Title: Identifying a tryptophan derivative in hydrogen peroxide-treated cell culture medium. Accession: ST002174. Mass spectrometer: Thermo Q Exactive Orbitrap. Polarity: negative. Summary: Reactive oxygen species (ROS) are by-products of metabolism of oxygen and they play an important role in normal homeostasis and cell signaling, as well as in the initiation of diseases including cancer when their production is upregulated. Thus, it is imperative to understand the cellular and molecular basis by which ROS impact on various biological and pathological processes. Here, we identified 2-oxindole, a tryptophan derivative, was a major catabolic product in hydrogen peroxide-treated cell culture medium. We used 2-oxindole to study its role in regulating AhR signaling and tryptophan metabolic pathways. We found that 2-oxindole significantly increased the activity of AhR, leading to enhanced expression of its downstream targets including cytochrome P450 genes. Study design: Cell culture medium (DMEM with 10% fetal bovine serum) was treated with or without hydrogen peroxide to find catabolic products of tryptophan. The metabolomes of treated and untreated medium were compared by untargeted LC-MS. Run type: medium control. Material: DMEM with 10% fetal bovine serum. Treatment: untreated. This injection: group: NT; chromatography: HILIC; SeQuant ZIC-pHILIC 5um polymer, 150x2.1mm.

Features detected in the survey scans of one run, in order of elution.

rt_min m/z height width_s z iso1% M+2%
14.40 270.925 7.2e5 12 - - -
14.40 96.976 3.7e5 10 - - -
14.42 88.987 4.8e5 12 1 2 -
14.42 264.942 2.1e5 8 - - -
14.47 174.937 1.2e6 29 - - -
14.54 96.942 7.8e5 16 - - -
14.54 96.977 4.7e5 8 - - -
14.54 194.878 2.4e5 16 - - -
14.58 216.909 1.1e6 20 - - -
14.58 107.035 8.6e5 14 1 4 -
14.58 118.941 8.2e5 24 - - -
14.58 195.926 4.2e5 16 - - -
14.58 136.939 3.4e5 21 - - -
14.58 254.894 2.7e5 16 - - -
14.60 96.959 6.7e7 16 1 0 5
14.60 194.927 2.8e7 16 1 0 9
14.60 97.958 5.2e5 15 - - -
14.60 314.865 2.2e5 16 1 16 21
14.60 152.917 2.2e5 24 - - -
14.63 106.040 2.0e6 16 1 4 2
14.63 176.916 3.6e5 16 - - -
14.63 314.877 2.3e5 15 - - -
14.65 96.976 6.1e5 4 - - -
14.69 96.976 4.6e5 9 - - -
14.71 96.976 4.8e5 7 - - -
14.73 138.970 2.6e5 10 1 6 -
14.76 173.008 7.9e5 12 1 6 1
14.76 129.018 2.7e5 11 1 5 -
14.80 270.925 8.1e5 9 - - -
14.80 252.915 3.5e5 8 - - -
14.80 348.903 2.5e5 8 1 13 12
14.82 216.981 3.0e5 12 1 7 4
15.45 75.008 3.7e5 96 - - -
15.65 106.040 4.4e5 32 1 5 -
16.60 106.040 7.5e5 21 1 5 1
16.67 107.035 2.5e5 21 - - -
16.76 116.927 3.6e5 88 - - -
16.85 75.008 3.5e5 11 - - -
17.02 194.905 4.2e5 86 - - -
17.13 75.008 3.7e5 31 - - -
17.46 75.008 3.6e5 49 - - -
18.06 194.905 5.1e5 40 - - -
18.08 116.927 4.9e5 39 - - -
18.13 74.993 4.5e5 468 - - -
18.27 75.008 3.5e5 6 - - -
18.50 112.936 8.1e5 12 - - -
18.50 75.008 3.8e5 14 - - -
18.61 75.008 3.8e5 20 - - -
18.82 106.040 1.1e6 15 1 4 1
18.82 107.035 3.6e5 15 1 3 -
18.92 172.957 1.4e6 431 - - -
19.03 145.097 1.2e6 24 1 6 -
19.03 154.946 2.3e5 424 - - -
19.03 95.979 2.1e5 580 - - -
19.10 75.008 3.8e5 25 - - -
19.35 106.040 7.1e5 32 - - -
19.35 107.035 2.3e5 29 - - -
19.55 90.970 9.2e5 300 - - -
19.87 75.008 3.9e5 64 - - -
20.01 173.104 1.7e6 25 1 6 -
20.03 183.112 8.2e5 25 - - -
20.16 235.953 2.6e5 444 - - -
20.47 75.008 3.7e5 11 - - -
21.10 106.040 2.9e5 8 1 5 -
21.26 75.008 3.9e5 36 - - -
21.51 75.008 4.0e5 15 - - -
21.77 90.970 1.0e6 283 - - -
21.81 75.008 3.9e5 7 - - -
21.84 74.993 4.5e5 224 1 13 -
21.93 75.008 3.9e5 29 - - -
22.09 106.040 2.2e5 28 1 4 -
23.38 74.993 4.0e5 59 - - -
23.38 75.008 4.0e5 51 - - -
23.59 75.008 4.0e5 25 - - -
23.75 156.907 2.4e5 26 1 17 28
23.89 94.992 1.0e6 219 - - -
24.19 146.965 2.7e5 50 - - -
24.34 75.008 4.7e5 49 - - -
24.36 156.942 3.6e5 85 - - -
24.36 180.957 2.8e5 14 - - -
24.36 140.965 2.2e5 77 - - -
24.42 162.997 4.0e5 8 - - -
24.42 228.995 2.6e5 8 - - -
24.42 246.930 2.3e5 19 - - -
24.49 100.966 3.2e5 22 - - -
24.53 228.868 4.7e5 36 - - -
24.53 101.002 3.7e5 14 - - -
24.56 145.983 1.1e6 23 - - -
24.56 101.988 4.3e5 40 - - -
24.56 270.929 2.7e5 30 - - -
24.56 228.957 2.5e5 41 - - -
24.60 80.011 4.5e6 42 - - -
24.60 124.000 8.9e5 37 - - -
24.60 162.996 7.2e5 12 - - -
24.60 228.994 5.7e5 12 - - -
24.60 101.003 4.0e5 26 - - -
24.60 802.746 3.3e5 24 - - -
24.60 188.985 2.9e5 26 - - -
24.60 401.014 2.9e5 26 - - -
24.60 294.994 2.8e5 30 - - -
24.60 335.007 2.3e5 29 - - -
24.60 739.261 2.3e5 20 2 52 -
24.60 313.918 2.2e5 30 - - -
24.60 122.991 2.1e5 28 - - -
24.63 314.900 3.2e6 29 1 4 -
24.63 453.850 1.9e6 25 1 7 -
24.63 368.384 1.8e6 25 2 59 -
24.63 738.758 8.6e5 20 1 14 -
24.63 557.842 7.1e5 20 - - -
24.63 537.833 7.0e5 21 - - -
24.63 184.969 5.5e5 21 1 23 30
24.63 652.816 5.1e5 18 - - -
24.63 652.791 4.6e5 25 - - -
24.63 663.808 3.5e5 20 - - -
24.63 613.299 3.5e5 22 - - -
24.63 246.942 3.4e5 28 - - -
24.63 683.441 3.3e5 20 - - -
24.63 387.878 3.3e5 20 - - -
24.63 707.771 3.0e5 18 - - -
24.63 379.388 2.8e5 20 - - -
24.63 686.278 2.7e5 24 2 73 -
24.63 897.706 2.6e5 22 - - -
24.63 705.799 2.5e5 20 - - -
24.63 767.414 2.3e5 18 - - -
24.66 162.959 8.3e7 38 1 1 1
24.66 228.931 7.7e7 33 1 2 1
24.66 400.868 5.4e7 30 1 4 1
24.66 294.903 4.9e7 33 1 3 1
24.66 334.896 4.1e7 32 1 3 8
24.66 122.966 2.2e7 40 - - -
24.66 268.924 1.5e7 33 1 3 -
24.66 506.833 1.1e7 29 1 7 3
24.66 484.851 5.7e6 27 1 7 3
24.66 824.728 4.0e6 24 1 10 5
24.66 462.869 2.7e6 27 1 7 -
24.66 718.763 2.4e6 20 1 9 -
24.66 401.370 1.9e6 25 1 7 -
24.66 202.952 1.7e6 33 - - -
24.66 473.860 1.5e6 24 - - -
24.66 632.794 1.4e6 20 - - -
24.66 568.833 1.1e6 25 - - -
24.66 295.405 9.9e5 23 - - -
24.66 165.972 8.0e5 20 - - -
24.66 493.869 6.6e5 24 - - -
24.66 495.842 5.1e5 22 - - -
24.66 601.807 5.0e5 20 1 21 -
24.66 480.853 4.7e5 30 - - -
24.66 599.834 4.7e5 24 - - -
24.66 390.379 4.6e5 22 2 54 -
24.66 630.834 4.1e5 18 - - -
24.66 535.861 3.3e5 24 - - -
24.66 641.826 3.2e5 24 - - -
24.66 354.893 3.0e5 27 - - -
24.66 789.405 2.9e5 10 - - -
24.66 643.798 2.7e5 22 - - -
24.66 106.040 2.7e5 12 - - -
24.66 139.993 2.6e5 21 - - -
24.66 732.094 2.5e5 14 - - -
24.66 580.313 2.3e5 24 2 80 -
24.66 577.852 2.1e5 14 - - -
24.70 188.939 3.9e7 38 1 2 1
24.70 100.984 3.8e7 43 1 0 -
24.70 347.886 2.7e7 29 1 4 -
24.70 367.882 2.2e7 27 1 5 -
24.70 166.956 2.1e7 40 - - -
24.70 144.974 1.8e7 30 1 2 1
24.70 440.861 1.4e7 30 1 5 2
24.70 184.967 1.2e7 45 1 3 1
24.70 612.797 9.6e6 24 1 8 4
24.70 272.922 7.9e6 33 1 3 2
24.70 206.949 7.8e6 38 1 2 2
24.70 378.886 5.5e6 29 1 5 -
24.70 312.914 5.1e6 32 - - -
24.70 140.977 4.7e6 45 - - -
24.70 546.826 4.3e6 27 1 6 4
24.70 389.877 3.7e6 25 1 7 -
24.70 440.886 3.2e6 30 - - -
24.70 348.387 2.4e6 25 2 49 -
24.70 431.868 2.4e6 25 - - -
24.70 559.815 2.0e6 24 - - -
24.70 685.776 1.7e6 20 1 12 -
24.70 100.000 1.7e6 25 - - -
24.70 665.780 1.7e6 24 1 16 -
24.70 579.811 1.4e6 22 1 14 -
24.70 930.693 1.3e6 24 1 13 7
24.70 205.965 1.3e6 16 - - -
24.70 526.842 1.1e6 24 - - -
24.70 590.816 1.0e6 24 1 11 -
24.70 526.829 9.9e5 24 - - -
24.70 409.886 9.7e5 25 - - -
24.70 504.860 9.5e5 24 - - -
24.70 451.878 8.7e5 25 1 7 -
24.70 183.983 8.6e5 22 - - -
24.70 654.790 7.8e5 22 1 9 -
24.70 162.922 7.3e5 12 - - -
24.70 771.745 7.0e5 22 1 14 -
24.70 162.998 6.5e5 10 - - -
24.70 228.995 5.4e5 10 - - -
24.70 579.825 5.2e5 22 - - -
24.70 621.816 5.0e5 26 1 21 -
